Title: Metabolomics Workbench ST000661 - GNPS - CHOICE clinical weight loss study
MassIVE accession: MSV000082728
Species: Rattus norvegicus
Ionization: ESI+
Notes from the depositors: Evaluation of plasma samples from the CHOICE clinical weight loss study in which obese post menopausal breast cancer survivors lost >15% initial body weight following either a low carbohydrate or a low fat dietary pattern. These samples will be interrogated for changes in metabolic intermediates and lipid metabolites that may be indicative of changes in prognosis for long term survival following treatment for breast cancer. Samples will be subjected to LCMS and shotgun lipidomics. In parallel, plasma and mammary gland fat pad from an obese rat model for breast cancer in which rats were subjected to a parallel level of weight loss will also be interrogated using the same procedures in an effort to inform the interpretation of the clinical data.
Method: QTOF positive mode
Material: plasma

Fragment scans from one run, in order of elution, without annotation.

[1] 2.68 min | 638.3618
| m/z | rel. int. |
|---|---|
| 582.248 | 100 |
| 526.185 | 29 |
| 581.244 | 18 |
| 525.182 | 10 |
| 337.024 | 8 |
| 393.087 | 8 |
| 394.091 | 6 |
| 470.121 | 5 |
| 338.027 | 4 |

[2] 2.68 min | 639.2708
| m/z | rel. int. |
|---|---|
| 583.249 | 100 |
| 582.247 | 39 |
| 527.184 | 21 |
| 526.184 | 16 |
| 394.089 | 7 |
| 337.024 | 7 |
| 470.122 | 6 |
| 525.181 | 6 |
| 338.025 | 5 |
| 393.086 | 4 |
| 581.248 | 4 |
| 471.126 | 4 |
| 339.027 | 4 |
| 395.092 | 3 |

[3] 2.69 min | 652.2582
| m/z | rel. int. |
|---|---|
| 184.070 | 100 |
| 637.312 | 53 |
| 616.185 | 35 |
| 539.150 | 33 |
| 583.237 | 26 |
| 581.252 | 25 |
| 527.180 | 16 |
| 526.183 | 16 |

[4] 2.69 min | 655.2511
| m/z | rel. int. |
|---|---|
| 638.310 | 100 |
| 582.248 | 39 |
| 526.184 | 9 |
| 581.244 | 8 |
| 637.306 | 8 |
| 525.182 | 3 |

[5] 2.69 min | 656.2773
| m/z | rel. int. |
|---|---|
| 639.313 | 100 |
| 583.249 | 35 |
| 582.246 | 12 |
| 638.311 | 10 |
| 527.185 | 6 |
| 526.185 | 5 |

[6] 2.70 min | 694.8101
| m/z | rel. int. |
|---|---|
| 579.532 | 100 |
| 637.307 | 29 |
| 694.805 | 20 |
| 581.245 | 12 |
| 656.278 | 10 |
| 686.292 | 9 |
| 584.250 | 5 |
| 407.260 | 4 |
| 581.263 | 3 |

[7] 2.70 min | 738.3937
| m/z | rel. int. |
|---|---|
| 738.392 | 100 |
| 637.306 | 42 |
| 581.243 | 21 |
| 102.093 | 9 |
| 525.182 | 4 |
| 102.128 | 4 |
| 659.298 | 2 |
| 100.112 | 2 |
| 393.093 | 1 |
| 720.320 | 1 |

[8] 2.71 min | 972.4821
| m/z | rel. int. |
|---|---|
| 637.306 | 100 |
| 654.334 | 28 |
| 972.486 | 24 |
| 581.242 | 14 |

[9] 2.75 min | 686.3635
| m/z | rel. int. |
|---|---|
| 669.333 | 100 |
| 686.359 | 16 |
| 613.272 | 15 |
| 369.183 | 6 |
| 557.205 | 4 |

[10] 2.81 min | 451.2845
| m/z | rel. int. |
|---|---|
| 451.279 | 100 |
| 390.982 | 67 |
| 59.064 | 38 |
| 304.863 | 19 |
| 348.924 | 16 |
| 322.036 | 16 |
| 378.106 | 13 |
| 116.967 | 12 |
| 232.980 | 10 |
| 257.032 | 7 |
| 369.230 | 7 |
| 195.033 | 5 |

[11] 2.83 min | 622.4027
| m/z | rel. int. |
|---|---|
| 622.408 | 100 |
| 184.073 | 31 |
| 557.170 | 3 |
| 104.109 | 2 |
| 562.321 | 2 |
| 506.305 | 2 |
| 503.250 | 1 |
| 459.223 | 1 |
| 447.223 | 1 |
| 620.443 | 1 |

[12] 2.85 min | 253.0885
| m/z | rel. int. |
|---|---|
| 195.036 | 100 |
| 116.968 | 80 |
| 59.064 | 46 |
| 134.978 | 7 |
| 253.090 | 7 |
| 114.953 | 3 |

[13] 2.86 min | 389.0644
| m/z | rel. int. |
|---|---|
| 195.036 | 100 |
| 116.968 | 35 |
| 371.054 | 19 |
| 389.067 | 5 |
| 134.978 | 5 |

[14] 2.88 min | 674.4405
| m/z | rel. int. |
|---|---|
| 616.178 | 100 |
| 674.440 | 73 |
| 614.184 | 34 |
| 184.074 | 20 |
| 557.163 | 4 |
| 555.163 | 3 |

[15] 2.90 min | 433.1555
| m/z | rel. int. |
|---|---|
| 433.159 | 100 |
| 195.037 | 80 |
| 377.090 | 70 |
| 239.000 | 58 |
| 321.032 | 43 |
| 377.106 | 38 |
| 239.088 | 31 |
| 256.965 | 17 |
| 391.974 | 13 |
| 116.970 | 13 |
| 217.013 | 12 |
| 244.998 | 10 |
| 372.926 | 10 |
| 239.144 | 8 |
| 238.088 | 8 |
| 350.955 | 8 |
| 353.002 | 5 |
| 314.990 | 5 |
| 270.915 | 4 |
| 237.083 | 4 |
| 196.040 | 4 |
| 154.932 | 3 |

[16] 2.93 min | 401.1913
| m/z | rel. int. |
|---|---|
| 401.196 | 100 |
| 341.098 | 11 |
| 289.068 | 9 |
| 326.965 | 7 |
| 116.970 | 3 |
| 301.133 | 2 |
| 296.958 | 1 |
| 141.050 | 1 |

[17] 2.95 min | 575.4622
| m/z | rel. int. |
|---|---|
| 575.464 | 100 |
| 557.456 | 64 |
| 433.154 | 21 |
| 464.002 | 18 |
| 461.359 | 9 |
| 384.948 | 6 |
| 381.222 | 6 |
| 198.087 | 6 |
| 540.068 | 6 |
| 515.230 | 6 |
| 283.211 | 5 |
| 171.116 | 5 |
| 463.001 | 5 |
| 439.362 | 5 |
| 195.033 | 4 |
| 521.447 | 4 |
| 515.194 | 4 |
| 125.095 | 4 |
| 480.023 | 4 |
| 473.235 | 4 |
| 464.044 | 3 |
| 557.427 | 3 |

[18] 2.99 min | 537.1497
| m/z | rel. int. |
|---|---|
| 371.102 | 100 |
| 355.070 | 83 |
| 266.998 | 29 |
| 281.048 | 25 |
| 223.062 | 22 |
| 519.133 | 13 |
| 207.033 | 10 |
| 503.104 | 9 |
| 415.033 | 6 |
| 297.080 | 6 |
| 520.153 | 4 |
| 504.101 | 4 |
| 265.016 | 3 |
| 73.049 | 3 |

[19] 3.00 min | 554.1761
| m/z | rel. int. |
|---|---|
| 371.102 | 100 |
| 355.070 | 89 |
| 223.063 | 37 |
| 281.051 | 32 |
| 266.999 | 27 |
| 554.175 | 17 |
| 207.032 | 14 |
| 297.083 | 8 |
| 537.150 | 8 |
| 519.139 | 5 |
| 341.017 | 4 |
| 73.049 | 4 |
| 445.120 | 4 |

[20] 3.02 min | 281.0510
| m/z | rel. int. |
|---|---|
| 281.050 | 100 |
| 265.019 | 31 |
| 248.991 | 26 |
| 127.088 | 8 |
| 116.969 | 8 |
| 73.050 | 6 |
| 138.033 | 6 |
| 59.060 | 3 |

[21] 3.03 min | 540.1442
| m/z | rel. int. |
|---|---|
| 374.101 | 100 |
| 358.069 | 89 |
| 373.100 | 76 |
| 223.065 | 48 |
| 225.060 | 31 |
| 372.105 | 31 |
| 357.065 | 28 |
| 505.095 | 24 |
| 356.073 | 20 |
| 283.054 | 18 |
| 282.049 | 18 |
| 269.997 | 18 |
| 448.125 | 17 |
| 371.110 | 16 |
| 355.065 | 10 |
| 327.963 | 5 |
| 73.050 | 5 |
| 283.044 | 5 |
| 269.007 | 4 |
| 268.010 | 4 |

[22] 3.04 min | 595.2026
| m/z | rel. int. |
|---|---|
| 595.201 | 100 |
| 59.064 | 49 |
| 401.194 | 15 |
| 535.054 | 3 |
| 490.939 | 2 |
| 403.028 | 2 |

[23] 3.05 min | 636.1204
| m/z | rel. int. |
|---|---|
| 525.017 | 100 |
| 463.000 | 62 |
| 541.044 | 49 |
| 441.986 | 39 |
| 446.972 | 30 |
| 618.007 | 29 |
| 601.080 | 26 |
| 384.953 | 23 |
| 636.123 | 21 |
| 464.978 | 5 |
| 339.883 | 5 |
| 576.110 | 4 |
| 428.061 | 4 |
| 524.967 | 4 |
| 531.892 | 4 |
| 388.982 | 4 |
| 576.089 | 4 |
| 541.074 | 3 |

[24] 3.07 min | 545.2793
| m/z | rel. int. |
|---|---|
| 435.171 | 100 |
| 229.002 | 38 |
| 545.278 | 31 |
| 183.041 | 22 |
| 379.106 | 8 |
| 165.030 | 5 |
| 195.037 | 3 |

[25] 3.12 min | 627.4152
| m/z | rel. int. |
|---|---|
| 219.173 | 100 |
| 627.418 | 35 |
| 432.393 | 11 |
| 195.040 | 9 |
| 283.006 | 9 |
| 433.114 | 5 |
| 161.094 | 5 |
| 618.333 | 3 |

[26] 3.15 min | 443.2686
| m/z | rel. int. |
|---|---|
| 309.210 | 100 |
| 443.269 | 85 |
| 383.247 | 12 |
| 327.220 | 10 |
| 323.227 | 5 |

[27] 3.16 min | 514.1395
| m/z | rel. int. |
|---|---|
| 403.035 | 100 |
| 479.100 | 62 |
| 135.062 | 45 |
| 419.069 | 40 |
| 341.018 | 31 |
| 197.078 | 24 |
| 514.135 | 22 |
| 497.116 | 21 |
| 324.985 | 14 |
| 329.013 | 14 |
| 73.047 | 7 |
| 387.008 | 6 |
| 325.007 | 6 |
| 454.114 | 5 |
| 497.099 | 4 |
| 465.059 | 4 |
| 401.050 | 3 |

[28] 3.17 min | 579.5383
| m/z | rel. int. |
|---|---|
| 579.536 | 100 |
| 184.073 | 13 |
| 503.314 | 12 |
| 519.263 | 9 |
| 385.218 | 5 |
| 253.257 | 4 |
| 385.347 | 3 |
| 185.077 | 2 |
| 327.284 | 2 |
| 561.501 | 2 |
| 57.074 | 2 |
| 561.409 | 2 |
| 541.230 | 2 |
| 525.451 | 1 |
| 519.321 | 1 |
| 501.276 | 1 |
| 95.087 | 1 |
| 577.692 | 1 |
| 538.220 | 1 |
| 521.321 | 1 |
| 519.355 | 1 |
| 195.032 | 1 |

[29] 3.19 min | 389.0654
| m/z | rel. int. |
|---|---|
| 195.036 | 100 |
| 116.968 | 29 |
| 371.055 | 16 |
| 389.066 | 5 |
| 134.978 | 4 |

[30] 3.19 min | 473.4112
| m/z | rel. int. |
|---|---|
| 473.410 | 100 |
| 455.396 | 39 |
| 430.329 | 15 |
| 189.101 | 14 |
| 471.884 | 2 |
| 116.970 | 2 |
| 456.358 | 2 |
| 195.037 | 2 |
| 162.093 | 2 |
| 456.339 | 1 |

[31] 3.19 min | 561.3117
| m/z | rel. int. |
|---|---|
| 217.018 | 100 |
| 561.309 | 17 |
| 367.282 | 10 |
| 501.275 | 5 |

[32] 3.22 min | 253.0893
| m/z | rel. int. |
|---|---|
| 195.036 | 100 |
| 116.968 | 80 |
| 59.064 | 48 |
| 253.090 | 10 |
| 134.978 | 6 |
| 152.988 | 4 |
| 114.953 | 3 |

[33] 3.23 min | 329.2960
| m/z | rel. int. |
|---|---|
| 329.295 | 100 |
| 98.987 | 14 |
| 116.971 | 5 |
| 195.040 | 3 |
| 293.002 | 2 |

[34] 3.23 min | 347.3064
| m/z | rel. int. |
|---|---|
| 329.293 | 100 |
| 71.092 | 21 |
| 255.261 | 18 |
| 329.326 | 14 |
| 253.257 | 12 |
| 57.073 | 10 |
| 85.105 | 9 |
| 72.087 | 9 |
| 273.279 | 9 |
| 86.107 | 5 |

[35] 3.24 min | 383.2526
| m/z | rel. int. |
|---|---|
| 323.224 | 100 |
| 383.254 | 20 |
| 341.233 | 13 |
| 324.232 | 7 |

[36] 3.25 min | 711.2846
| m/z | rel. int. |
|---|---|
| 427.011 | 100 |
| 711.285 | 95 |
| 445.021 | 11 |
| 324.906 | 10 |
| 232.983 | 3 |

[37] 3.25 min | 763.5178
| m/z | rel. int. |
|---|---|
| 763.511 | 100 |
| 727.546 | 26 |
| 653.505 | 23 |
| 309.210 | 20 |
| 635.484 | 15 |
| 569.300 | 7 |
| 705.474 | 7 |
| 401.268 | 7 |
| 383.245 | 6 |
| 401.250 | 3 |
| 419.226 | 3 |
| 727.579 | 3 |
| 722.441 | 3 |
| 401.297 | 3 |
| 690.455 | 3 |
| 184.075 | 2 |
| 327.222 | 2 |
| 727.509 | 2 |
| 745.354 | 1 |
| 704.361 | 1 |
| 602.369 | 1 |

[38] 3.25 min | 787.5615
| m/z | rel. int. |
|---|---|
| 787.563 | 100 |
| 443.269 | 97 |
| 727.535 | 54 |
| 309.208 | 26 |
| 705.474 | 15 |
| 635.487 | 14 |
| 184.072 | 10 |
| 383.240 | 8 |
| 653.513 | 8 |
| 401.255 | 4 |
| 441.873 | 4 |
| 727.431 | 4 |
| 667.512 | 4 |
| 503.207 | 3 |

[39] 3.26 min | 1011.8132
| m/z | rel. int. |
|---|---|
| 1011.813 | 100 |
| 667.520 | 88 |
| 727.536 | 12 |
| 309.210 | 5 |
| 401.258 | 5 |
| 929.764 | 5 |
| 635.492 | 5 |
| 727.572 | 4 |
| 653.500 | 3 |

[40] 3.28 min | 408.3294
| m/z | rel. int. |
|---|---|
| 250.176 | 100 |
| 221.173 | 79 |
| 362.306 | 53 |
| 307.249 | 53 |
| 195.035 | 26 |
| 206.150 | 21 |
| 266.172 | 19 |
| 225.055 | 19 |
| 81.020 | 16 |
| 248.162 | 15 |
| 220.162 | 14 |
| 362.292 | 13 |
| 136.076 | 12 |
| 325.261 | 11 |
| 116.967 | 11 |
| 307.272 | 10 |
| 249.198 | 9 |
| 164.104 | 9 |
| 178.116 | 8 |
| 294.180 | 7 |
| 94.029 | 7 |
| 214.154 | 6 |

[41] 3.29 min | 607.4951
| m/z | rel. int. |
|---|---|
| 607.493 | 100 |
| 549.388 | 76 |
| 323.224 | 75 |
| 413.264 | 52 |
| 563.256 | 27 |
| 505.388 | 19 |
| 218.020 | 17 |
| 195.059 | 12 |
| 59.066 | 7 |
| 323.249 | 5 |
| 217.016 | 4 |

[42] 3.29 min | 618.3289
| m/z | rel. int. |
|---|---|
| 618.333 | 100 |
| 559.164 | 11 |
| 517.254 | 6 |
| 616.384 | 5 |
| 517.284 | 3 |
| 559.188 | 3 |
| 558.171 | 3 |
| 506.190 | 1 |
| 616.234 | 1 |
| 525.058 | 1 |

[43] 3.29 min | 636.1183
| m/z | rel. int. |
|---|---|
| 525.018 | 100 |
| 541.047 | 73 |
| 601.090 | 61 |
| 463.001 | 56 |
| 619.099 | 28 |
| 636.125 | 26 |
| 618.010 | 24 |
| 446.970 | 23 |
| 384.955 | 19 |
| 441.989 | 19 |
| 197.078 | 13 |
| 388.988 | 10 |
| 446.985 | 10 |
| 587.034 | 7 |
| 339.887 | 6 |
| 135.062 | 6 |
| 464.985 | 5 |
| 402.964 | 5 |
| 601.014 | 5 |
| 451.002 | 4 |

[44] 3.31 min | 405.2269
| m/z | rel. int. |
|---|---|
| 323.224 | 100 |
| 405.230 | 17 |
| 195.035 | 15 |
| 341.236 | 12 |
| 364.254 | 7 |
| 116.968 | 7 |
| 341.258 | 5 |

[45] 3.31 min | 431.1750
| m/z | rel. int. |
|---|---|
| 237.083 | 100 |
| 195.034 | 58 |
| 431.179 | 25 |
| 116.969 | 23 |
| 161.036 | 7 |
| 134.979 | 5 |
| 152.988 | 4 |

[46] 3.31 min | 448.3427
| m/z | rel. int. |
|---|---|
| 430.339 | 100 |
| 448.337 | 67 |
| 430.079 | 63 |
| 412.323 | 43 |
| 430.321 | 21 |
| 208.035 | 18 |
| 223.064 | 15 |
| 195.031 | 11 |
| 394.322 | 10 |
| 343.019 | 9 |
| 192.108 | 7 |
| 402.333 | 5 |
| 342.015 | 5 |

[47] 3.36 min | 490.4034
| m/z | rel. int. |
|---|---|
| 490.400 | 100 |
| 432.344 | 38 |
| 430.330 | 23 |
| 166.049 | 17 |
| 448.343 | 15 |
| 430.078 | 14 |
| 208.093 | 9 |
| 59.064 | 8 |
| 432.239 | 7 |
| 472.401 | 5 |
| 449.227 | 5 |
| 442.367 | 5 |
| 192.094 | 5 |
| 414.342 | 3 |
| 164.072 | 3 |
| 138.055 | 3 |
| 195.034 | 2 |
| 177.115 | 2 |
| 224.063 | 1 |

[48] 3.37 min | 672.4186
| m/z | rel. int. |
|---|---|
| 478.388 | 100 |
| 672.417 | 55 |
| 460.378 | 27 |
| 195.035 | 20 |
| 442.366 | 7 |

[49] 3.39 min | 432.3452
| m/z | rel. int. |
|---|---|
| 195.036 | 100 |
| 238.086 | 94 |
| 432.348 | 93 |
| 166.052 | 53 |
| 116.970 | 45 |
| 237.083 | 45 |
| 196.038 | 44 |
| 350.244 | 14 |
| 196.051 | 11 |
| 138.053 | 10 |
| 117.976 | 8 |
| 415.259 | 5 |
| 415.236 | 5 |
| 327.962 | 5 |
| 135.980 | 4 |

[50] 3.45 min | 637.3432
| m/z | rel. int. |
|---|---|
| 637.340 | 100 |
| 581.277 | 19 |
| 526.017 | 15 |
| 464.003 | 7 |
| 353.189 | 7 |
| 542.049 | 7 |
| 447.971 | 5 |
| 385.955 | 3 |
| 525.017 | 3 |
| 463.001 | 3 |
| 165.032 | 3 |
| 384.958 | 3 |
| 525.219 | 2 |
| 525.185 | 2 |
| 541.052 | 2 |
| 602.081 | 2 |
| 446.965 | 2 |
| 577.267 | 1 |
| 297.124 | 1 |
| 635.304 | 1 |
| 619.026 | 1 |
| 241.063 | 1 |

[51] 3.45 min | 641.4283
| m/z | rel. int. |
|---|---|
| 219.174 | 100 |
| 641.432 | 51 |
| 606.188 | 13 |
| 467.994 | 11 |
| 195.036 | 7 |
| 388.949 | 4 |
| 530.004 | 3 |

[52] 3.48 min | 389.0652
| m/z | rel. int. |
|---|---|
| 195.036 | 100 |
| 116.968 | 34 |
| 371.055 | 17 |
| 389.064 | 6 |
| 134.979 | 5 |

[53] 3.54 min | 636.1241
| m/z | rel. int. |
|---|---|
| 525.016 | 100 |
| 463.001 | 52 |
| 541.049 | 48 |
| 601.083 | 42 |
| 636.123 | 37 |
| 441.984 | 35 |
| 618.004 | 32 |
| 446.969 | 25 |
| 384.956 | 16 |
| 197.078 | 9 |
| 450.993 | 6 |
| 619.082 | 5 |
| 339.879 | 4 |
| 371.871 | 4 |
| 464.976 | 4 |
| 523.053 | 3 |
| 135.062 | 3 |
| 523.026 | 3 |

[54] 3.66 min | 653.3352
| m/z | rel. int. |
|---|---|
| 369.183 | 100 |
| 653.335 | 79 |
| 597.226 | 27 |
| 447.169 | 26 |
| 181.026 | 13 |
| 621.314 | 11 |
| 541.162 | 9 |
| 597.292 | 5 |
| 409.063 | 3 |

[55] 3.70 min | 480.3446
| m/z | rel. int. |
|---|---|
| 480.346 | 100 |
| 445.363 | 14 |
| 281.050 | 12 |
| 195.034 | 11 |
| 223.063 | 10 |
| 427.351 | 9 |
| 167.068 | 8 |
| 207.041 | 7 |
| 439.198 | 5 |
| 409.296 | 5 |
| 371.100 | 5 |
| 299.059 | 4 |
| 297.085 | 4 |
| 462.388 | 4 |
| 445.340 | 4 |
| 439.134 | 4 |
| 286.321 | 3 |
| 281.068 | 3 |
| 281.085 | 3 |
| 445.124 | 3 |
| 196.041 | 3 |
| 97.103 | 3 |

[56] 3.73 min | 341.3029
| m/z | rel. int. |
|---|---|
| 341.303 | 100 |
| 152.062 | 20 |
| 165.069 | 14 |
| 59.063 | 13 |
| 229.043 | 11 |
| 95.092 | 10 |
| 323.221 | 9 |
| 221.044 | 9 |
| 214.946 | 9 |
| 147.118 | 6 |
| 198.100 | 6 |
| 281.241 | 5 |
| 251.058 | 5 |
| 281.046 | 2 |
| 259.057 | 2 |
| 156.086 | 2 |

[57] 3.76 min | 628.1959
| m/z | rel. int. |
|---|---|
| 371.099 | 100 |
| 355.071 | 72 |
| 628.190 | 71 |
| 445.122 | 35 |
| 281.049 | 28 |
| 341.016 | 20 |
| 223.065 | 19 |
| 429.089 | 15 |
| 266.996 | 14 |
| 593.155 | 14 |
| 297.086 | 12 |
| 299.069 | 11 |
| 207.031 | 7 |
| 611.169 | 7 |
| 610.239 | 7 |
| 356.070 | 6 |
| 241.078 | 6 |
| 343.058 | 6 |
| 73.050 | 6 |
| 549.836 | 5 |
| 161.103 | 3 |

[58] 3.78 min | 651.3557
| m/z | rel. int. |
|---|---|
| 651.363 | 100 |
| 615.171 | 28 |
| 478.016 | 13 |
| 353.189 | 12 |
| 477.993 | 10 |
| 556.073 | 9 |
| 195.038 | 9 |
| 540.023 | 9 |
| 616.097 | 8 |
| 556.160 | 7 |
| 539.237 | 6 |
| 477.006 | 5 |
| 465.003 | 5 |
| 461.966 | 5 |
| 135.061 | 5 |
| 633.199 | 4 |
| 595.285 | 4 |
| 476.993 | 2 |

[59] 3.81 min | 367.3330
| m/z | rel. int. |
|---|---|
| 367.332 | 100 |
| 309.040 | 91 |
| 59.065 | 46 |
| 227.191 | 9 |
| 173.077 | 7 |
| 91.056 | 6 |
| 127.086 | 6 |
| 81.078 | 5 |
| 283.180 | 5 |
| 224.070 | 4 |
| 71.089 | 4 |

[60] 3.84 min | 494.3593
| m/z | rel. int. |
|---|---|
| 494.363 | 100 |
| 322.345 | 29 |
| 340.357 | 18 |
| 476.348 | 12 |
| 478.055 | 9 |
| 476.369 | 5 |
| 195.050 | 4 |
| 401.989 | 4 |
| 434.304 | 3 |
| 434.007 | 3 |
| 476.387 | 2 |
| 451.319 | 2 |
| 420.327 | 2 |
| 418.011 | 2 |
| 195.034 | 2 |
| 345.997 | 2 |
| 327.965 | 2 |
| 155.066 | 2 |
| 136.074 | 1 |
| 433.978 | 1 |
| 322.383 | 1 |
| 135.062 | 1 |

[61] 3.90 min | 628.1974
| m/z | rel. int. |
|---|---|
| 355.071 | 100 |
| 371.102 | 87 |
| 223.064 | 38 |
| 445.121 | 36 |
| 628.195 | 32 |
| 281.051 | 26 |
| 341.018 | 24 |
| 266.999 | 24 |
| 429.089 | 22 |
| 297.082 | 13 |
| 593.159 | 10 |
| 207.032 | 9 |
| 611.169 | 6 |
| 241.074 | 5 |
| 73.050 | 4 |
| 389.112 | 3 |

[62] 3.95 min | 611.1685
| m/z | rel. int. |
|---|---|
| 355.071 | 100 |
| 371.102 | 71 |
| 266.998 | 20 |
| 593.166 | 16 |
| 223.063 | 16 |
| 445.120 | 13 |
| 281.050 | 13 |
| 341.019 | 12 |
| 297.080 | 7 |
| 221.090 | 5 |
| 429.088 | 4 |
| 400.983 | 4 |
| 73.050 | 3 |

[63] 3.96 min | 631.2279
| m/z | rel. int. |
|---|---|
| 373.099 | 100 |
| 374.100 | 96 |
| 357.069 | 83 |
| 358.068 | 83 |
| 372.102 | 78 |
| 356.071 | 68 |
| 448.119 | 44 |
| 371.102 | 34 |
| 355.069 | 30 |
| 223.063 | 26 |
| 224.064 | 22 |
| 432.085 | 21 |
| 596.155 | 21 |
| 447.119 | 19 |
| 225.061 | 19 |
| 283.049 | 18 |
| 268.996 | 18 |
| 267.998 | 17 |
| 446.119 | 17 |
| 282.053 | 17 |
| 344.016 | 16 |
| 343.015 | 15 |
